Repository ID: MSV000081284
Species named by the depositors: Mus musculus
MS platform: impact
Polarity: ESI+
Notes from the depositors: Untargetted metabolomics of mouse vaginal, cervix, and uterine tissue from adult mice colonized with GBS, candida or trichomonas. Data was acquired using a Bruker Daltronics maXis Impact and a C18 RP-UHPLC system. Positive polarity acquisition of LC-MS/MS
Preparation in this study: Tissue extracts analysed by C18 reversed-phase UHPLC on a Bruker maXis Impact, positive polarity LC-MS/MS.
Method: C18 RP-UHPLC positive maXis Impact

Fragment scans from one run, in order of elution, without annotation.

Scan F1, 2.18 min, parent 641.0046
582.015 65
602.024 999
603.034 167
622.018 68
641.005 53

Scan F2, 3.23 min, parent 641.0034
455.981 85
582.005 80
602.023 999
603.022 119
622.032 55

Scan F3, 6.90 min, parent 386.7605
149.045 48
167.057 161
223.063 545
224.066 50
225.043 999
226.042 42
227.019 41
281.049 65
283.031 57
285.013 76
299.063 299
300.062 47
313.208 61
331.216 222

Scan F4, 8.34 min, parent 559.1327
216.925 48
223.068 113
226.953 54
287.010 56
357.073 73
559.130 999

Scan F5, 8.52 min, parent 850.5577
146.982 566
184.074 278
226.950 50
577.526 52
578.520 96
599.499 214
600.501 96
723.493 290
724.495 117
725.500 75
782.571 999
783.576 360
784.570 108

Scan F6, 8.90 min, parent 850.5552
86.096 55
146.982 288
184.074 280
305.981 69
577.517 98
599.502 220
600.504 130
723.492 290
724.499 174
725.491 53
781.618 50
782.567 999
783.573 457
784.567 128

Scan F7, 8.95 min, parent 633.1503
158.966 55
167.053 52
184.075 47
223.064 95
225.060 57
226.952 188
287.011 66
299.060 75
301.057 100
355.071 88
356.070 73
357.068 175
633.150 999

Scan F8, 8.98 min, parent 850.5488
86.097 62
146.982 306
184.076 247
226.957 47
577.525 96
578.526 41
599.497 163
600.506 101
723.494 376
724.496 108
725.497 76
782.484 72
782.571 999
783.572 445
784.576 119
790.532 44

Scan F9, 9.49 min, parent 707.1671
129.988 62
158.962 53
184.072 278
223.065 80
226.952 96
299.059 86
300.073 74
301.060 74
355.072 185
356.070 167
357.072 125
359.030 52
360.031 64
371.110 86
373.110 88
707.167 999

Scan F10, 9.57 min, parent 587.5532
226.954 55
587.548 999

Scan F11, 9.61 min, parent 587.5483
158.966 26
587.548 999

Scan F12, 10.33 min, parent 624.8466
226.951 32
477.991 32
540.006 101
558.017 35
622.029 999
623.032 152

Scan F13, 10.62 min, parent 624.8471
216.923 39
226.952 52
477.991 47
540.006 104
558.015 43
622.028 999
623.032 189

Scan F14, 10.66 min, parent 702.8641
90.977 75
129.989 70
158.965 270
216.925 38
226.952 999
227.955 43
252.879 33
265.965 94
294.941 52
362.927 129
430.915 64

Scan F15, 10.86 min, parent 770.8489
90.976 53
129.987 40
158.965 256
216.922 52
226.951 999
227.955 61
265.964 91
294.938 59
362.926 228
363.931 43
430.913 199

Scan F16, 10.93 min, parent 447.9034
90.978 127
107.965 185
129.985 55
158.964 102
175.954 72
445.315 999
446.319 314

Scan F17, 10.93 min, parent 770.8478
90.977 81
158.965 193
197.974 30
218.920 34
226.951 999
227.958 38
265.961 140
294.940 125
362.926 193
430.911 143
431.917 34
498.904 49

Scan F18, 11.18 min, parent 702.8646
90.976 59
129.988 50
158.964 228
197.977 34
226.951 999
227.955 48
265.963 54
294.939 76
362.926 139
430.915 41

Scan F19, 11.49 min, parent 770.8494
90.978 67
158.965 154
226.952 999
265.963 105
294.940 87
362.927 193
430.913 115

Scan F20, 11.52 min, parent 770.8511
90.977 74
129.988 31
158.965 187
226.952 999
227.953 33
228.959 30
265.962 72
294.940 100
362.925 170
430.914 118
498.899 37

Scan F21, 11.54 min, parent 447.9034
90.979 131
107.967 63
158.965 195
175.951 48
226.951 137
445.314 999
446.321 214

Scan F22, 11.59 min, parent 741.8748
90.977 60
129.988 294
158.964 182
197.975 180
226.952 820
228.956 48
265.964 999
266.967 164
333.951 51
362.925 75
401.940 108
430.909 90
469.927 61

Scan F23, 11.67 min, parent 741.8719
90.978 73
129.988 267
158.964 320
197.978 97
200.957 63
226.953 855
227.955 57
265.962 999
266.968 168
268.961 46
333.948 65
336.920 53
362.924 86
401.939 87
430.908 60
469.921 119

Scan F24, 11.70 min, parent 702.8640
90.976 70
129.987 33
158.964 231
226.952 999
227.956 51
265.964 46
294.937 59
362.926 161
430.915 67

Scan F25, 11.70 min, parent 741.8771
129.987 200
130.994 41
158.965 245
197.975 139
226.952 999
227.956 50
265.962 838
266.968 66
294.945 65
333.954 45
362.926 112
401.935 155
430.915 43
469.923 81

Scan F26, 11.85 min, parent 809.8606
90.977 72
129.987 129
158.963 202
184.074 52
197.972 93
226.950 882
227.954 45
265.961 999
294.936 105
333.951 43
362.928 189
401.937 182
430.915 71
469.925 148

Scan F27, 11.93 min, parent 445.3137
90.977 120
107.967 71
158.965 167
175.954 54
443.330 138
445.312 999

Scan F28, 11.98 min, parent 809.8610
129.988 120
158.963 148
197.978 44
226.953 999
227.953 39
265.964 839
266.982 48
270.975 51
294.943 53
304.975 56
362.928 113
401.936 161
430.918 136
469.923 156

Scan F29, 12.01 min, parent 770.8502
90.977 50
129.989 32
158.964 165
226.951 999
227.953 39
265.962 92
294.938 65
362.927 220
430.913 131
498.903 39

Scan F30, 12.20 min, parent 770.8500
90.977 33
158.964 173
184.073 30
226.952 999
294.939 60
362.927 257
430.913 146
498.901 35

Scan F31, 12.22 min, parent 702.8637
90.977 58
158.964 207
226.952 999
227.955 40
294.940 41
362.926 120
430.914 41

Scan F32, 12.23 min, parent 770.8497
90.977 69
146.981 45
158.964 162
184.073 111
195.009 33
226.952 999
227.954 52
294.939 62
296.866 42
362.924 241
430.914 90
768.582 41
